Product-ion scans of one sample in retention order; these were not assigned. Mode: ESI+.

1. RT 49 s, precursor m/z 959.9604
   peak_mz  INTENSITY
  164.0276         28
  167.0622          3
  249.0635         30
  324.8366         19
  458.1674         20
  471.9663         10
  472.0744          7
  493.1613         14
  589.9307         25
  771.4501         15
  821.1319         25
  907.4218         16
  946.6392         16
  947.5640         14
  959.9669        100

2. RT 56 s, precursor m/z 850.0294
   peak_mz  INTENSITY
  245.9447         12
  269.0132         23
  327.9793         28
  348.9915         18
  379.0488         29
  402.7948         29
  420.0033         15
  431.9444         21
  501.0020         21
  503.0757         21
  509.1292         17
  563.9684         16
  627.9550         19
  630.9110         26
  634.9067         41
  655.9763         28
  660.9353         25
  662.9272         17
  675.9556         24
  676.9753         17
  719.6137         17
  759.5391         24
  807.9995        100
  808.0665         35
  808.2476         21
  808.9789         16
  810.0140         19
  838.8148         13

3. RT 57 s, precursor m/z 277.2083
   peak_mz  INTENSITY
  110.0045         12
  149.0241         88
  166.0475         88
  205.0042         10
  205.1040         78
  230.9878         94
  237.0680         54
  237.1324         64
  238.1203         92
  271.1294        100
  275.1291         78

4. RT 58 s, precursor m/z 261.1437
   peak_mz  INTENSITY
  102.0540         17
  123.1200         20
  125.1023         14
  129.0533         15
  130.0488         15
  130.0659         11
  132.0992         53
  133.1001         18
  142.0470         13
  150.9986         14
  153.0895         15
  183.0313         14
  188.0712          9
  197.1317         12
  198.1053         14
  198.1350         17
  200.1263         12
  200.9041         17
  202.1021         11
  213.0668         16
  215.0323         16
  219.0228         10
  227.9846         18
  242.1530         26
  243.1351         58
  244.1180         18
  245.1212         24
  261.1429        100

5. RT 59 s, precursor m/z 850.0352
   peak_mz  INTENSITY
  143.0307         26
  242.9355         25
  245.9321         43
  250.8757         36
  307.2248         28
  310.0220         26
  332.0212         27
  431.9316         37
  459.1089         26
  460.9744         26
  498.7678         34
  531.5234         48
  548.9491         47
  564.8665         30
  583.9702         31
  629.1271         22
  640.2584         19
  652.8547         40
  675.9651         28
  729.9168         28
  753.6206         46
  792.3197         26
  807.9998         61
  808.2866         22
  808.9827         38
  809.0280         25
  825.7629         26
  850.0469        100

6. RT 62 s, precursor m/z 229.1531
   peak_mz  INTENSITY
  116.0692         17
  121.0311         14
  135.0546          5
  165.1589          9
  169.0515         15
  183.1117         33
  205.0700         13
  211.0932         19
  227.0843         24
  229.1528        100

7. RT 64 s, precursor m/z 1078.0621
   peak_mz  INTENSITY
  157.0826        100
  159.0896         48
  297.0955         57
  312.1425         35
  471.9619         40
  546.8671         37
  703.3900         29
  725.0485         18
  770.0079         31
  772.4178          5
  796.6504         52
  802.9320         40
  827.0339         45
  861.5692         43
  863.9017         42
  869.4270         18
  880.6367          5
  943.9649         28
  944.9925         41
  999.5250         44
 1051.9240         18
 1066.2903          6

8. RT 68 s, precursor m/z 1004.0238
   peak_mz  INTENSITY
  249.0538         13
  250.0662         21
  373.0623         17
  522.7680         11
  542.8480         24
  546.7922         27
  572.8937         22
  679.9869         23
  685.0618         14
  694.8116         17
  741.8759         25
  785.7218         18
  836.9130         17
  864.8254         26
  901.9911         10
  928.6657         21
  943.9899        100
  944.3309         11
  944.9890         23
  946.2708         18
  948.5129         16
  954.4496          5

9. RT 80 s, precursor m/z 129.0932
   peak_mz  INTENSITY
  128.0153        100
  128.9516         44
  129.0525         32

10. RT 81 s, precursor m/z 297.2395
   peak_mz  INTENSITY
  157.1374         16
  165.0564         26
  166.0936         35
  221.2288         43
  239.2359         38
  257.2455        100
  258.2492         52
  259.2513         24
  260.1237         38
  260.3228         48
  278.1083         31
  295.1534         42
  295.2149         47

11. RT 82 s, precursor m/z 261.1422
   peak_mz  INTENSITY
  132.1008        100
  136.1740          5
  183.1689         29
  188.0714         29
  197.2090         59
  199.1254         35
  237.9515         27
  239.1350         59
  242.0988         32
  244.1217         87
  245.0653         43
  245.1277         19
  249.0980         43
  259.1169         30
  261.1443         64

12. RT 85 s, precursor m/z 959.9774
   peak_mz  INTENSITY
  239.2120          2
  261.1393         14
  333.1649         11
  333.9792          4
  353.9768         15
  371.9832         15
  387.1713         10
  528.2962          2
  595.8188          2
  610.3694         14
  680.9844         17
  740.3866         18
  762.0811         17
  767.6240          9
  779.2644         11
  826.9939         14
  889.3109         19
  890.0173          8
  899.7638         11
  943.9956          8
  946.2106          9
  954.9549          5
  957.9921         16
  959.9731        100

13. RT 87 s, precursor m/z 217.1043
   peak_mz  INTENSITY
  156.1337          6
  198.0764         34
  205.1155         40
  215.0880         39
  217.1081        100

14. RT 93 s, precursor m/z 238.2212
   peak_mz  INTENSITY
  120.0826         58
  166.0809        100
  195.9142         57
  205.1982         63
  209.0767         25
  219.0703         57
  223.1128         62
  223.2079         58

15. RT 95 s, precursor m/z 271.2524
   peak_mz  INTENSITY
  176.9623         12
  189.9185         29
  201.0201          4
  209.1948         24
  214.0910         37
  229.2164        100
  230.1177         37
  247.2295         41
  251.1978         30
  251.2356         10
  271.2509         33

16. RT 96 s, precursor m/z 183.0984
   peak_mz  INTENSITY
   97.9687         47
   98.9693         55
  104.9395         50
  113.9663         45
  114.9522         35
  136.0743         52
  138.0946         41
  139.9603         51
  140.0145         50
  140.9605         49
  141.9567        100
  159.9725         48
  165.0489         51
  181.0766         26

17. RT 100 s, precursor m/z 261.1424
   peak_mz  INTENSITY
   97.9896         18
  107.1324         22
  116.0773         18
  120.0848         18
  121.0815         18
  131.0508         22
  132.1018        100
  133.1163         15
  134.0411         18
  142.0424         18
  157.9619         13
  185.0485         14
  188.0797         15
  198.1114         15
  199.1114         14
  201.1301         13
  217.0071         18
  217.1332         14
  221.1224         19
  233.1619         15
  235.1201         20
  239.0704         20
  239.1628         13
  244.1167         72
  245.1277         20
  259.1144         15
  259.1586         15
  261.1459         93

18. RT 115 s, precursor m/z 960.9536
   peak_mz  INTENSITY
  186.9323         10
  240.9853         56
  243.9761         63
  306.0819         83
  409.1672         54
  414.0369         71
  448.6953         75
  491.0949         73
  493.0729         64
  641.5641         90
  648.3017         49
  654.3310         42
  720.0785         68
  732.5333         51
  735.7852         69
  744.5082         27
  748.2601         39
  751.0393        100
  754.5560         58
  841.1339         73
  855.0504         36
  896.3284         66
  921.6625         47
  944.0262         49
  958.0203         41

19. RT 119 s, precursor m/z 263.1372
   peak_mz  INTENSITY
  104.0543         41
  120.0803         33
  132.0986        100
  133.1070         56
  152.0349         60
  156.0366          6
  158.0894         41
  166.0859         53
  203.0852         59
  216.1048         72
  217.1418         43
  218.0814         38
  219.9341         26
  221.9280         42
  230.0057         40
  244.1189         20
  261.1390         41
  263.1388         56

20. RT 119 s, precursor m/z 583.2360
   peak_mz  INTENSITY
  134.0778         47
  188.9622         30
  207.7921          5
  255.1115         16
  267.1751         24
  285.0146         37
  340.1469         29
  341.1608         43
  351.1475         25
  352.1440         32
  372.0291         26
  381.2489         35
  425.1624         40
  429.7257         11
  440.1524         29
  447.1238         34
  473.2380         56
  496.8673         20
  507.1871         25
  528.0876         18
  528.8792         47
  549.1498         31
  558.9457          4
  572.5367         35
  577.2755         40
  581.1602         33
  581.6113        100

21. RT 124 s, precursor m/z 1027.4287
   peak_mz  INTENSITY
  110.0712         74
  153.0722         52
  238.0802         58
  239.1100         55
  355.2168         52
  363.1872         52
  400.1065         71
  401.1423         60
  423.1658         56
  456.1878         75
  472.6793         48
  502.8385         52
  518.2422         82
  536.2645        100
  537.5789         67
  549.6859         64
  638.2888         62
  664.2902         60
  667.0683         58
  752.7463         71
  798.4817         60
  864.7899         49
  869.2087         49
  884.2065         51
  886.0954         49
  928.5560         59
  934.5639         55
  948.8680         63

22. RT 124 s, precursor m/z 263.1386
   peak_mz  INTENSITY
   78.1088         65
   94.0751         44
  103.0557         62
  104.0562         51
  105.9427         35
  116.0664         44
  118.0627         20
  120.0788        100
  121.9479         33
  130.0659         22
  132.0825         56
  138.8274         41
  146.0697         14
  166.0883         44
  188.0684         66
  205.1009         37
  214.8834         57
  244.1032         58
  245.0962         33
  246.1161         31
  249.0882         44
  254.1236         47

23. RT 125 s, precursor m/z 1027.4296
   peak_mz  INTENSITY
  110.0671         32
  167.0929         32
  183.1095         32
  195.0959         29
  241.0748         35
  258.1070         31
  327.1291         36
  377.1572         29
  379.1649         31
  395.1788         29
  427.1592         41
  464.2237         31
  484.1549         31
  637.2607         29
  656.3940         35
  674.9156         29
  793.3422         29
  810.0590         32
  816.1088         30
  817.6845         58
  865.2590         42
  869.9724         37
  884.1676         31
  898.0923         36
  935.2707         38
 1016.8019         35
 1020.3146         34
 1027.4219        100

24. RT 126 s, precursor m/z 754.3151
   peak_mz  INTENSITY
  204.0222         56
  236.0578         83
  248.1375         78
  418.1534         16
  437.0637         43
  438.8839         63
  469.0778         37
  553.2198         51
  564.1763         98
  599.2678         57
  615.6170         65
  618.0391         56
  645.2137         57
  645.2896         46
  668.7818         57
  685.9330         54
  700.2735         60
  703.9335         56
  750.5534         41
  752.3265         24
  752.5558         83
  752.6596         71
  754.3234        100

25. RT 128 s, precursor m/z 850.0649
   peak_mz  INTENSITY
  182.9695         34
  234.0713         46
  276.0906         53
  319.9406         35
  389.9722         36
  396.1792         52
  419.1185         39
  507.7737         37
  523.9384         44
  526.1639         34
  541.3514         41
  556.6846         46
  563.9683         35
  592.0011         41
  627.9647         35
  648.5040         61
  668.5604         37
  675.9864         35
  676.9855         49
  678.9288         46
  707.2483         60
  720.9221         42
  740.5648         36
  792.5824         47
  808.0068        100
  840.8563         37
  842.6868         51
  846.6086         39

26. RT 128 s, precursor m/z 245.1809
   peak_mz  INTENSITY
  101.0591         51
  115.0010         61
  132.1099         65
  154.9023         59
  166.0755         79
  168.9063         57
  175.1214        100
  182.9451         49
  186.9320         61
  190.0498         68
  197.1249         53
  198.1321         59
  200.1769         65
  209.1483         52
  213.1597         52
  218.0753         51
  221.1576         48
  223.0916         52
  225.1237         77
  225.8948         48
  226.9380         69
  228.1559         73
  243.1317         48
  243.1805         60

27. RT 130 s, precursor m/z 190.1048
   peak_mz  INTENSITY
  119.0857         37
  125.9876         43
  134.9434         52
  144.1022        100
  149.9536         43
  171.0264         62
  188.1204         40
  190.1047         47

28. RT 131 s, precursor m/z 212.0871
   peak_mz  INTENSITY
  103.0558         48
  109.8720          5
  113.0248         47
  125.9824         52
  136.0788         31
  141.0549         52
  147.0505         34
  155.0660         52
  170.0622         10
  174.0460         40
  180.1670         10
  192.0941         54
  193.1438         35
  196.1064         29
  212.0887        100

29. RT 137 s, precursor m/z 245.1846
   peak_mz  INTENSITY
  124.8999         41
  124.9778         16
  125.1113         40
  132.0993         99
  132.9717         36
  134.0802         41
  149.0946         42
  151.0696         28
  163.0578         56
  176.0341         11
  179.1453         35
  197.1277         55
  198.1296         55
  199.0833         46
  199.1928         72
  201.1103         46
  202.8046         32
  225.1598         59
  243.1374         42
  245.1858        100

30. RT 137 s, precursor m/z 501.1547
   peak_mz  INTENSITY
  137.0813         37
  211.9297         56
  240.1364         40
  264.2878         40
  270.1537         31
  273.1060         31
  297.1195         38
  297.2430         29
  316.1464         54
  342.1028         22
  354.7710         21
  355.2248         31
  356.2346         36
  362.1719         57
  369.0945         33
  381.2297         40
  392.7838         49
  412.6570         46
  434.9279         31
  441.2515         34
  456.2480         73
  462.1807         41
  467.2090         22
  484.2646         23
  498.3593         57
  499.1995         34
  499.2439         33
  501.1564        100

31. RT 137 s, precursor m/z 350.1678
   peak_mz  INTENSITY
  123.0804         44
  124.1027          6
  141.0667         39
  162.9384         36
  185.1270         50
  186.0815         40
  199.1731         36
  205.7688         68
  232.1054         43
  234.1567         38
  235.1231         47
  249.1200         48
  256.0949         44
  284.1721         50
  302.1702         41
  307.2007         58
  309.1363         27
  313.2019         53
  314.2101         43
  326.1796         48
  327.1688        100
  331.1481         48
  331.2712         24
  341.1573         53
  341.8120         64
  347.9810         30
  348.1555         23

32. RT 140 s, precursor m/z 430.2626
   peak_mz  INTENSITY
   86.8676         29
   99.0465         40
  120.0782         35
  151.9466         45
  157.1375         68
  160.9725         30
  185.1324         47
  188.0686         35
  197.1083         40
  207.1729         34
  216.1196         34
  219.1363         39
  223.1543         29
  227.1891         31
  246.1407        100
  247.1354         35
  284.1190         49
  298.2196         44
  299.1986         40
  313.2089         31
  333.1939         41
  364.7178         36
  367.1698         33
  413.2312         36
  422.7160         34
  427.7025         28
  428.1966         30
  430.2639         95

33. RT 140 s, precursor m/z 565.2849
   peak_mz  INTENSITY
  142.0969         40
  159.0444         45
  215.1142         39
  251.1345         40
  283.1496         27
  289.1525         37
  297.7716         35
  319.1153         38
  325.1343         36
  364.1821         39
  377.0867         19
  385.1452         32
  397.1426         25
  417.2301         27
  431.2332         24
  498.0660         38
  520.8634         47
  535.7582         41
  544.2451         31
  547.2814         22
  558.7247         41
  561.2445         22
  563.1960         49
  563.2502         18
  563.3305         45
  563.3967         18
  563.7700         44
  565.2834        100

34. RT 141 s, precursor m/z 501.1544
   peak_mz  INTENSITY
  129.1030         31
  158.9263         24
  259.0654         26
  265.7845         27
  270.1503         18
  271.7819         40
  275.9815         38
  300.1942         26
  311.1340         26
  311.1831         24
  337.1070         29
  355.2261         29
  380.0684         52
  421.1296         29
  428.8638         18
  434.2637         34
  456.1882         32
  462.2574         39
  486.8343         15
  489.6709         35
  495.5593         19
  498.2613         35
  499.1839         15
  499.5638         40
  501.1565        100

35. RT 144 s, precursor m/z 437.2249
   peak_mz  INTENSITY
   98.9772         61
  121.1033         53
  136.0719         70
  173.1308         66
  177.0867         66
  180.1056         67
  206.0772         61
  217.1009         63
  221.0276         44
  231.0756         47
  231.1028        100
  267.1167         64
  274.1562         53
  286.1752         59
  307.9511         66
  308.1223         59
  312.0793         67
  328.1812         77
  334.1865         63
  337.9263         58
  371.2044         45
  408.1291         56
  430.2047         69
  431.4606         88
  431.6963         59
  434.7826         75
  435.1894         55
  435.2185         52

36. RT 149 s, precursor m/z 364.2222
   peak_mz  INTENSITY
   93.0011         72
  120.0804        100
  140.0662         60
  158.1345         49
  164.9312         38
  185.1622         44
  186.1276         39
  189.0799         61
  202.1221         59
  203.1127         41
  231.1082         43
  232.1479         43
  235.1109         39
  243.1467         46
  247.1323         39
  265.1556         44
  267.1297         40
  274.0574         37
  281.2072         63
  299.1092         46
  300.7809         59
  313.1032         43
  316.1570         41
  316.2101         46
  330.8548         48
  332.1702         60
  345.2722         45
  362.3007         51

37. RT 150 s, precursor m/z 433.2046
   peak_mz  INTENSITY
  202.0229         21
  203.1447         30
  205.1039         30
  213.1220         24
  231.1238         31
  231.1722         25
  235.1199         23
  243.1403         31
  263.1384         23
  284.1150         28
  294.1761         35
  296.2005         24
  299.1605         30
  300.1838         28
  301.1190         22
  302.1318         25
  305.0622         33
  324.1551         23
  354.1447         23
  356.2155         23
  394.3154         36
  405.1868         35
  416.7340         39
  418.1328         28
  426.1600         35
  430.2167         34
  430.3447         32
  433.2094        100

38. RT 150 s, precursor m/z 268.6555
   peak_mz  INTENSITY
  120.0912         50
  131.0871         41
  133.9833          6
  149.0216         37
  155.1353         37
  174.1903         45
  181.0714         36
  184.9725         26
  197.1613         47
  197.9781         38
  204.1416         40
  226.0972         53
  226.9371         47
  226.9790         39
  228.0478         56
  229.2113        100
  230.1626         43
  240.0344         11
  240.9912         28
  244.7474         49
  244.9405         41
  250.1166         41
  250.9955         55
  251.0460         46
  253.1221         43
  254.8381         33
  260.2007         38

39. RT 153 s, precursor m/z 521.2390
   peak_mz  INTENSITY
  104.0503         51
  151.0794         45
  169.1136         48
  225.1508         45
  225.1717         40
  228.1292         46
  237.1264         56
  241.0842         55
  243.1281         44
  251.0683         66
  261.1456         76
  265.1394        100
  271.1786         49
  281.0637         51
  337.1620         47
  339.1678         51
  390.1278         63
  402.7390         45
  454.7485         46
  480.4922         47
  498.4864         77
  500.9932         47
  501.2249         62
  502.5045         49
  505.2566         44
  513.7654         74
  515.6077         49
  518.2460         53

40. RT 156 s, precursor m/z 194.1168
   peak_mz  INTENSITY
  113.9577         41
  119.0706         43
  120.0785        100
  121.0881         59
  122.0184         29
  123.9719         28
  133.1025         54
  135.0777         16
  136.0533         39
  194.1130         53

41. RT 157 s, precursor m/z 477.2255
   peak_mz  INTENSITY
  161.1043         17
  169.0179         13
  223.1039          9
  227.1323         12
  231.1090          8
  234.1325          8
  266.1062         15
  271.1231         18
  301.1057         12
  338.6660         13
  341.2053         11
  348.1595         11
  350.6856         13
  362.2062          9
  373.1590         11
  434.1233          9
  438.1634          9
  440.0360         11
  455.1776         10
  464.4815         23
  474.1983         11
  474.2610         14
  474.3390          7
  475.1022          9
  475.2430          8
  475.7054         14
  477.2300        100

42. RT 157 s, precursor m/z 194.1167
   peak_mz  INTENSITY
   91.0556         29
  103.0508         22
  118.0694         38
  120.0807        100
  135.0824         16
  176.9332         46

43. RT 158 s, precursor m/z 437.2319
   peak_mz  INTENSITY
  157.1101         66
  164.9185        100
  165.0873         59
  166.0784         48
  199.1452         72
  233.1620         53
  246.0885         55
  248.0939         47
  258.1344         59
  263.0953         67
  263.1179         50
  263.1631         47
  275.0436         80
  293.1420         61
  300.9054         48
  302.1565         61
  303.2646         56
  324.1484         66
  331.1157         70
  340.1253         48
  350.1752         47
  350.9354         52
  416.7143         75
  417.1857         86
  421.0240         47
  421.2976         72
  435.2300         77
  435.2976         64

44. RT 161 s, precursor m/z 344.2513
   peak_mz  INTENSITY
   76.0331         14
   97.0755         24
  132.1032         26
  185.1702         31
  186.1682         21
  187.1457         27
  194.0493         27
  199.1814         96
  204.1217         37
  212.1498         31
  213.1622        100
  214.1577         27
  215.1416         36
  227.1770         27
  229.1583         26
  241.0253          9
  291.1017         31
  301.0674         22
  301.8691          8
  302.0420         29
  304.2425         13
  305.2396         27
  310.1483         29
  332.1229         31
  334.1245          9
  342.2056         25
  342.2365         44

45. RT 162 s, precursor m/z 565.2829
   peak_mz  INTENSITY
  176.1186         11
  201.1272         11
  210.0130         10
  211.0700         11
  232.9126         12
  300.8948         10
  310.1659         11
  320.1543         11
  337.1145         11
  343.1969         10
  344.2448         12
  359.2083         11
  364.1821         11
  366.1484         10
  404.1861          9
  420.1624         10
  440.2152         11
  462.2105         11
  464.7729         14
  514.5641         12
  525.4977         11
  527.0958          9
  541.7685         10
  545.5228         10
  560.4946         13
  562.7827         12
  563.3400         12
  565.2849        100

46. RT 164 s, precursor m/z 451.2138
   peak_mz  INTENSITY
  126.0570         41
  136.0816         42
  163.0731         33
  180.2312         38
  203.0995         37
  212.0775         43
  236.1038         37
  258.1566         36
  261.1295         40
  267.0810         46
  279.1750         36
  286.1449         32
  308.1503         48
  347.6581         32
  350.7413         34
  352.7047         32
  362.6531         39
  409.3201         46
  413.1989         32
  432.2051         45
  443.2103         40
  444.2123         42
  448.2021         57
  448.2401         33
  448.6953         50
  449.1507         34
  449.2730         43
  451.2126        100

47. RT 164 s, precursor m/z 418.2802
   peak_mz  INTENSITY
  104.8823         29
  116.0666         31
  141.1590         39
  156.0814         44
  161.0209         32
  202.9718         31
  205.0946        100
  214.0239         41
  215.1405         35
  235.1506         28
  238.0682         29
  245.1819         34
  249.1514         29
  265.1329         35
  267.1428         29
  268.1652         38
  274.1200         33
  278.0985         32
  281.1772         38
  282.1826         34
  300.1703         32
  353.1197         37
  374.1629         37
  396.2151         36
  402.2039         31
  402.7190         36
  411.8851         34
  416.1711         73

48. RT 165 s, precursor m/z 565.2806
   peak_mz  INTENSITY
  213.1164          8
  229.1193          7
  253.1477          7
  287.1491         10
  325.1739         10
  362.1575         10
  365.1248         10
  397.1869          8
  412.8511         11
  434.0650          7
  437.7217          8
  462.2620          7
  463.7095          7
  480.7061         11
  482.2564          8
  498.9727         10
  509.2462          7
  510.2257          7
  513.4723          7
  521.7906          9
  522.7731         10
  525.3200          8
  542.7976          9
  546.3181          8
  556.3000         10
  563.1937         11
  563.7607          7
  565.2811        100

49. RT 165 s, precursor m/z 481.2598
   peak_mz  INTENSITY
  114.0746         18
  121.0333         20
  145.0949         17
  183.1042         18
  197.0720         23
  197.1391         18
  207.0842         19
  240.1364         20
  254.0574         20
  263.0726         24
  277.1004         19
  279.1742         23
  297.1504         24
  321.1417         21
  354.1603         17
  370.1506         20
  378.6538         19
  385.8604         34
  391.1840         24
  416.7344         23
  419.2206         21
  460.7527         19
  470.7348         26
  472.2387         23
  478.9578         24
  479.1756         19
  479.2362         28
  481.2637        100

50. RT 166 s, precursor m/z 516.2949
   peak_mz  INTENSITY
  103.0357         21
  136.0742         20
  145.0661         22
  151.0966         23
  183.1096         18
  229.1464         22
  242.9730         22
  243.9761         19
  277.1070         19
  283.1430         18
  298.0809         29
  305.1668         22
  379.0799         22
  381.1831         21
  381.7274         19
  381.9062         29
  386.0677         21
  386.2358         21
  414.6851         22
  429.7384         22
  430.7003         21
  493.7050         24
  494.0722         28
  499.2730        100
  503.8975         27
  507.5812         19
  513.7745         27
  514.2484         25

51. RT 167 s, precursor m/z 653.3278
   peak_mz  INTENSITY
  136.8600         21
  173.0575         23
  197.1223         18
  255.0449         21
  285.1055         21
  309.0733         18
  335.1404         23
  336.1833         24
  339.9232         17
  346.1900         22
  363.0435         17
  375.0681         16
  376.1521         23
  407.1526         19
  435.0690         19
  441.1219         25
  451.3002         17
  453.0990         20
  524.7498         16
  567.2678         23
  570.7810         19
  585.8624         20
  604.2530         32
  644.2386         24
  646.7568         21
  650.3403         18
  651.3660         25
  653.3278        100

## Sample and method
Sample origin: Homo sapiens
Mass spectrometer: maXis
Preparation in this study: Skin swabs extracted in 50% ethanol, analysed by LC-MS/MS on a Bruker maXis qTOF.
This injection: time: day 9; material: facial skin swab
Data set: 3D molecular analysis of skin surface Time Course -man-Face. MS/MS Data
